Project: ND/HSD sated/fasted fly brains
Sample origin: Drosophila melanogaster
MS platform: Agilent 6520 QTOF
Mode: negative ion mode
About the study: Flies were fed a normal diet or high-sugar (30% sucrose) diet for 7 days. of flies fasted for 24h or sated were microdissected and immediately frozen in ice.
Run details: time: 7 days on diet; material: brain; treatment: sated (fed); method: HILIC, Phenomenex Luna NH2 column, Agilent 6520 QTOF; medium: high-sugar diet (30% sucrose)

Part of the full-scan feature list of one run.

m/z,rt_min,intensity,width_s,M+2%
247.047,0.42,1.1e3,8,-
285.045,0.47,8.4e2,14,-
352.855,0.48,9.2e2,73,-
414.875,0.48,7.8e2,20,-
435.087,0.55,8.8e2,15,-
397.866,0.63,7.0e2,15,-
257.926,0.65,8.8e2,7,-
285.100,0.67,1.6e3,56,-
283.267,0.67,1.3e3,9,-
199.171,0.67,7.8e2,37,-
983.997,0.72,9.0e2,39,-
121.029,0.72,7.8e2,15,-
257.923,0.75,7.2e2,30,-
270.881,0.78,1.7e3,41,-
312.906,0.78,1.1e3,23,-
397.863,0.80,8.4e2,34,-
212.914,0.80,7.6e2,26,-
156.945,0.82,1.1e3,7,-
209.068,0.82,7.2e2,34,-
177.040,0.83,9.5e2,23,-
259.924,0.85,7.6e2,7,-
338.896,0.88,1.0e3,47,-
227.200,0.90,7.9e2,46,-
310.900,0.92,1.2e3,46,-
120.039,0.92,1.0e3,7,-
335.905,0.93,1.2e3,9,-
337.898,0.95,1.5e3,22,-
186.974,0.95,9.4e2,24,-
176.982,0.95,7.8e2,66,-
176.929,0.95,7.3e2,49,-
233.046,0.97,1.2e3,13,-
398.866,0.97,7.2e2,23,-
156.945,1.05,9.7e2,7,-
254.904,1.12,7.9e2,31,-
227.203,1.12,7.6e2,15,-
177.041,1.13,9.7e2,49,-
270.883,1.15,1.6e3,14,-
233.924,1.15,1.4e3,58,-
285.047,1.15,1.2e3,40,-
141.016,1.15,1.1e3,8,-
135.970,1.15,8.1e2,4,-
261.060,1.22,9.9e2,20,-
199.169,1.27,8.0e2,6,-
417.075,1.28,8.7e2,14,-
358.878,1.28,7.8e2,54,-
435.084,1.30,1.4e3,15,-
337.896,1.30,9.9e2,8,-
338.899,1.37,8.9e2,9,-
270.883,1.43,1.2e3,9,-
233.044,1.45,1.4e3,22,-
247.050,1.45,1.3e3,15,-
337.899,1.45,1.1e3,14,-
312.907,1.45,8.4e2,8,-
214.909,1.45,7.7e2,6,-
120.037,1.45,7.4e2,7,-
285.044,1.47,8.3e2,10,-
261.057,1.47,7.9e2,24,-
1031.982,1.47,7.2e2,15,-
156.947,1.48,1.3e3,37,-
208.072,1.48,1.2e3,10,-
310.902,1.48,7.7e2,22,-
247.045,1.50,1.4e3,7,-
233.922,1.50,1.1e3,8,-
281.247,1.50,8.6e2,17,-
194.939,1.53,1.8e3,61,-
486.451,1.53,1.1e3,13,-
679.549,1.57,7.5e2,11,-
609.557,1.58,2.5e3,8,-
654.590,1.58,9.1e2,9,-
597.509,1.60,2.5e3,13,-
568.510,1.60,8.8e2,6,-
677.535,1.60,8.8e2,11,-
743.238,1.60,7.2e2,11,-
431.138,1.62,1.6e3,15,-
567.516,1.62,1.6e3,5,-
581.526,1.62,9.7e2,12,-
212.074,1.62,8.8e2,21,-
285.048,1.62,7.5e2,7,-
508.283,1.62,7.0e2,5,-
235.180,1.63,1.4e3,15,-
208.070,1.63,1.4e3,17,-
681.301,1.63,1.3e3,25,-
459.330,1.63,9.5e2,11,-
529.461,1.63,8.1e2,10,-
256.236,1.63,7.3e2,27,-
239.059,1.65,2.7e3,13,-
223.028,1.65,2.1e3,21,-
313.079,1.65,1.9e3,12,-
714.411,1.65,1.3e3,10,-
297.045,1.65,8.4e2,27,-
700.305,1.65,7.1e2,13,-
653.301,1.67,2.4e3,13,-
596.334,1.67,2.1e3,9,-
165.040,1.67,1.7e3,11,-
524.278,1.67,1.6e3,10,-
240.059,1.67,7.7e2,8,-
582.536,1.67,7.5e2,5,-
508.477,1.68,1.9e3,8,-
598.512,1.68,1.9e3,14,-
679.315,1.68,1.5e3,10,-
549.536,1.68,1.4e3,8,-
562.518,1.68,1.4e3,6,-
247.050,1.68,1.4e3,4,-
473.284,1.68,1.3e3,20,-
534.489,1.68,1.2e3,8,-
199.169,1.68,1.1e3,19,-
364.358,1.68,9.6e2,7,-
554.512,1.68,9.2e2,7,-
314.081,1.68,8.2e2,12,-
227.202,1.70,2.4e3,12,-
544.454,1.70,2.2e3,9,61
152.930,1.70,1.8e3,7,-
507.488,1.70,1.3e3,8,-
360.195,1.70,1.0e3,8,-
129.091,1.70,8.8e2,17,-
616.517,1.70,8.7e2,9,-
585.342,1.70,8.2e2,9,-
587.508,1.70,7.8e2,7,-
552.497,1.70,7.6e2,5,-
590.496,1.70,7.5e2,6,-
417.319,1.72,2.4e3,9,-
402.312,1.72,2.3e3,7,-
242.177,1.72,2.0e3,9,-
396.348,1.72,1.8e3,9,-
570.468,1.72,1.6e3,4,-
613.542,1.72,1.3e3,10,-
361.202,1.72,8.7e2,4,-
614.537,1.72,7.7e2,10,-
316.241,1.73,1.9e3,7,-
585.511,1.73,1.5e3,9,-
337.215,1.73,1.0e3,10,-
219.175,1.73,9.8e2,6,-
669.163,1.73,9.1e2,7,-
726.519,1.73,8.2e2,4,-
701.503,1.73,8.1e2,7,-
302.282,1.73,7.1e2,7,-
348.229,1.75,2.3e3,6,-
363.230,1.75,1.8e3,8,-
334.236,1.75,1.7e3,7,-
823.585,1.75,1.1e3,35,-
390.274,1.75,1.1e3,7,-
784.579,1.75,8.5e2,7,-
645.123,1.75,7.8e2,12,-
487.365,1.75,7.1e2,6,-
352.321,1.75,7.1e2,11,-
659.474,1.77,2.6e3,4,50
704.461,1.77,1.8e3,10,52
804.576,1.77,1.8e3,8,60
830.607,1.77,1.8e3,6,82
768.547,1.77,1.4e3,34,-
828.569,1.77,1.3e3,18,-
802.564,1.77,1.2e3,7,-
657.461,1.77,1.2e3,6,-
770.564,1.77,9.8e2,14,-
691.463,1.77,9.5e2,8,-
352.248,1.77,9.5e2,6,-
306.211,1.77,7.1e2,7,-
350.242,1.78,1.5e3,7,-
386.257,1.78,1.3e3,7,-
673.467,1.78,1.3e3,9,-
765.537,1.78,1.2e3,10,-
371.264,1.78,8.9e2,8,-
672.464,1.78,8.4e2,10,-
720.458,1.78,7.3e2,6,-
766.527,1.80,1.7e3,32,-
852.542,1.80,1.2e3,33,-
757.544,1.80,7.9e2,8,-
578.343,1.82,1.5e3,9,-
141.017,1.82,1.4e3,46,-
762.530,1.82,1.3e3,31,-
693.453,1.82,1.1e3,12,-
556.320,1.82,8.9e2,7,-
138.940,1.82,7.3e2,20,-
880.569,1.82,7.1e2,28,-
582.346,1.83,1.7e3,11,-
552.331,1.83,1.1e3,9,-
780.552,1.83,7.3e2,10,-
579.355,1.83,7.2e2,13,-
812.538,1.85,1.6e3,16,-
247.047,1.85,1.3e3,7,-
878.556,1.85,9.7e2,34,-
253.033,1.85,7.6e2,13,-
657.489,1.87,1.8e3,13,-
685.527,1.87,1.3e3,13,-
710.472,1.87,1.2e3,7,-
724.505,1.87,1.2e3,20,-
661.523,1.88,2.4e3,11,-
700.515,1.88,1.8e3,7,-
720.484,1.88,1.2e3,11,-
722.485,1.88,8.7e2,19,-
60.018,1.88,8.3e2,42,-
176.982,1.90,9.9e2,38,-
826.540,1.90,8.7e2,21,-
338.324,1.90,7.5e2,5,-
247.051,1.92,9.6e2,7,-
690.542,1.93,9.1e2,14,-
674.496,1.93,7.3e2,8,-
654.581,1.97,1.5e3,29,-
425.334,1.97,7.7e2,7,-
754.559,1.98,1.1e3,26,-
702.529,2.00,1.8e3,16,-
417.311,2.00,1.4e3,11,-
358.287,2.00,7.8e2,4,-
653.588,2.02,1.2e3,18,-
401.272,2.02,9.6e2,7,-
677.529,2.02,7.8e2,19,-
540.270,2.03,7.5e2,7,-
605.525,2.05,9.5e2,21,-
578.564,2.05,9.0e2,21,-
609.555,2.05,7.5e2,30,-
849.605,2.07,1.8e3,34,-
795.559,2.07,1.7e3,24,-
417.319,2.07,1.7e3,15,-
549.535,2.07,1.5e3,23,-
570.470,2.07,1.5e3,24,-
316.250,2.07,1.4e3,9,-
655.581,2.07,1.3e3,27,-
507.488,2.07,1.3e3,24,-
232.920,2.07,1.2e3,6,-
210.915,2.07,1.1e3,19,-
545.458,2.07,1.0e3,9,-
98.952,2.07,9.5e2,38,-
805.575,2.07,9.4e2,19,-
769.551,2.07,8.1e2,13,-
397.349,2.07,7.6e2,45,-
575.494,2.08,1.6e3,16,-
723.495,2.08,1.6e3,36,-
427.360,2.08,9.5e2,17,-
306.208,2.08,9.4e2,17,-
721.474,2.08,9.3e2,9,-
615.542,2.08,9.0e2,23,-
539.515,2.08,8.6e2,21,-
347.218,2.08,8.0e2,28,-
509.479,2.08,7.7e2,20,-
534.489,2.10,1.1e3,19,-
399.251,2.10,9.4e2,23,-
637.587,2.10,8.8e2,27,-
196.133,2.10,8.4e2,13,-
368.235,2.10,8.1e2,32,-
780.551,2.10,7.5e2,21,-
165.040,2.12,1.6e3,25,-
725.511,2.12,1.6e3,26,-
830.602,2.12,1.4e3,28,-
315.271,2.12,1.3e3,29,-
813.547,2.12,1.1e3,19,-
546.459,2.12,1.0e3,31,-
860.603,2.12,1.0e3,18,-
352.324,2.12,1.0e3,7,-
667.318,2.12,8.6e2,17,-
568.500,2.12,8.3e2,5,-
835.590,2.12,8.3e2,21,-
618.517,2.12,8.0e2,29,-
557.486,2.12,7.7e2,10,-
322.207,2.12,7.5e2,6,-
711.307,2.13,2.6e3,20,-
673.478,2.13,2.1e3,19,-
544.455,2.13,1.8e3,25,-
596.332,2.13,1.7e3,27,-
782.564,2.13,1.6e3,14,-
386.253,2.13,1.4e3,34,-
284.276,2.13,1.4e3,17,-
201.124,2.13,1.2e3,30,-
337.214,2.13,1.1e3,33,-
416.303,2.13,1.1e3,24,-
856.573,2.13,1.1e3,19,-
392.230,2.13,1.1e3,14,-
297.047,2.13,1.0e3,18,-
734.404,2.13,9.8e2,24,-
253.037,2.13,9.7e2,18,-
174.955,2.13,9.4e2,6,-
527.453,2.13,8.8e2,13,-
352.319,2.13,8.7e2,25,-
149.006,2.13,8.5e2,31,-
187.114,2.13,8.3e2,7,-
594.574,2.13,8.1e2,7,-
622.542,2.13,7.9e2,24,-
554.514,2.13,7.5e2,15,-
832.585,2.15,2.5e3,17,61
385.179,2.15,2.4e3,35,-
756.558,2.15,2.1e3,13,-
700.502,2.15,2.0e3,23,-
362.210,2.15,2.0e3,33,-
199.155,2.15,2.0e3,7,-
508.478,2.15,1.9e3,19,-
338.269,2.15,1.8e3,43,-
577.564,2.15,1.7e3,22,-
310.305,2.15,1.7e3,11,-
524.275,2.15,1.6e3,26,-
176.065,2.15,1.6e3,4,-
380.219,2.15,1.5e3,28,-
316.247,2.15,1.5e3,16,-
784.580,2.15,1.4e3,15,-
854.556,2.15,1.1e3,36,-
704.462,2.15,1.1e3,20,53
614.541,2.15,1.1e3,24,-
576.494,2.15,1.1e3,22,-
828.579,2.15,9.6e2,19,-
194.153,2.15,7.8e2,13,-
585.341,2.15,7.8e2,22,-
122.967,2.15,7.4e2,32,-
598.510,2.17,2.7e3,26,-
389.264,2.17,2.2e3,22,-
597.504,2.17,2.2e3,32,-
758.568,2.17,2.1e3,20,32
395.219,2.17,1.8e3,17,-
402.310,2.17,1.5e3,21,-
365.229,2.17,1.3e3,14,-
529.461,2.17,1.2e3,21,-
358.288,2.17,1.2e3,21,-
431.141,2.17,1.0e3,7,-
731.554,2.17,9.3e2,9,-
657.464,2.17,8.8e2,8,-
802.568,2.17,8.7e2,14,-
225.185,2.17,8.4e2,27,-
208.132,2.17,8.4e2,27,-
588.479,2.17,8.0e2,16,-
580.528,2.17,8.0e2,22,-
812.545,2.18,2.3e3,35,-
170.118,2.18,2.2e3,29,-
671.464,2.18,2.1e3,23,-
324.232,2.18,2.1e3,32,-
698.454,2.18,2.1e3,13,-
396.347,2.18,2.0e3,29,-
585.511,2.18,1.9e3,27,46
313.082,2.18,1.8e3,28,-
562.517,2.18,1.5e3,22,-
409.211,2.18,1.3e3,24,-
309.295,2.18,1.3e3,12,-
804.567,2.18,1.3e3,18,-
858.588,2.18,1.3e3,18,-
215.139,2.18,1.1e3,23,-
655.572,2.18,1.0e3,9,-
364.359,2.18,1.0e3,17,-
299.264,2.18,1.0e3,7,-
210.150,2.18,9.7e2,19,-
616.516,2.18,9.6e2,20,-
446.206,2.18,9.2e2,10,-
168.963,2.18,9.2e2,18,-
780.541,2.18,9.1e2,17,-
770.570,2.18,9.1e2,25,-
267.107,2.18,8.9e2,22,-
831.601,2.18,8.8e2,13,-
309.223,2.18,7.9e2,13,-
346.215,2.20,2.7e3,30,-
426.356,2.20,2.4e3,19,-
388.273,2.20,2.2e3,49,-
302.283,2.20,2.1e3,21,-
342.252,2.20,1.9e3,25,-
613.542,2.20,1.8e3,25,-
355.169,2.20,1.8e3,23,-
375.208,2.20,1.7e3,32,-
701.505,2.20,1.4e3,10,-
659.492,2.20,1.4e3,10,-
363.226,2.20,1.4e3,26,-
545.461,2.20,1.3e3,16,-
256.239,2.20,1.1e3,20,-
712.308,2.20,1.1e3,18,-
806.571,2.20,1.1e3,31,55
590.488,2.20,1.1e3,28,-
200.130,2.20,9.4e2,24,-
550.534,2.20,7.9e2,24,-
347.224,2.20,7.6e2,9,-
850.492,2.20,7.5e2,10,-
557.480,2.20,7.3e2,7,-
391.250,2.22,2.5e3,19,-
543.463,2.22,1.7e3,23,-
321.216,2.22,1.2e3,24,-
459.323,2.22,9.2e2,25,-
367.342,2.22,8.6e2,27,-
316.243,2.23,1.5e3,7,-
715.511,2.23,1.2e3,7,-
672.470,2.23,1.1e3,31,-
334.306,2.23,8.8e2,14,-
369.241,2.23,7.1e2,7,-
186.973,2.25,1.5e3,35,-
326.235,2.25,1.5e3,16,-
352.244,2.25,1.4e3,32,-
394.220,2.25,1.3e3,24,-
423.155,2.25,1.2e3,18,-
299.261,2.25,8.7e2,13,-
134.972,2.25,7.9e2,22,-
375.291,2.25,7.6e2,20,-
199.157,2.27,1.9e3,11,-
247.045,2.27,1.2e3,19,-
401.269,2.27,1.1e3,14,-
562.512,2.27,8.9e2,8,-
417.256,2.27,8.7e2,10,-
208.071,2.27,8.2e2,8,-
219.175,2.28,1.3e3,26,-
373.278,2.30,1.5e3,10,-
123.012,2.30,1.5e3,27,-
156.948,2.30,9.7e2,50,-
331.227,2.30,9.6e2,30,-
138.941,2.30,8.6e2,20,-
184.134,2.30,7.6e2,13,-
311.236,2.32,1.2e3,9,-
715.523,2.32,9.3e2,5,-
404.289,2.32,7.4e2,9,-
310.305,2.33,1.1e3,6,-
544.454,2.33,9.3e2,11,-
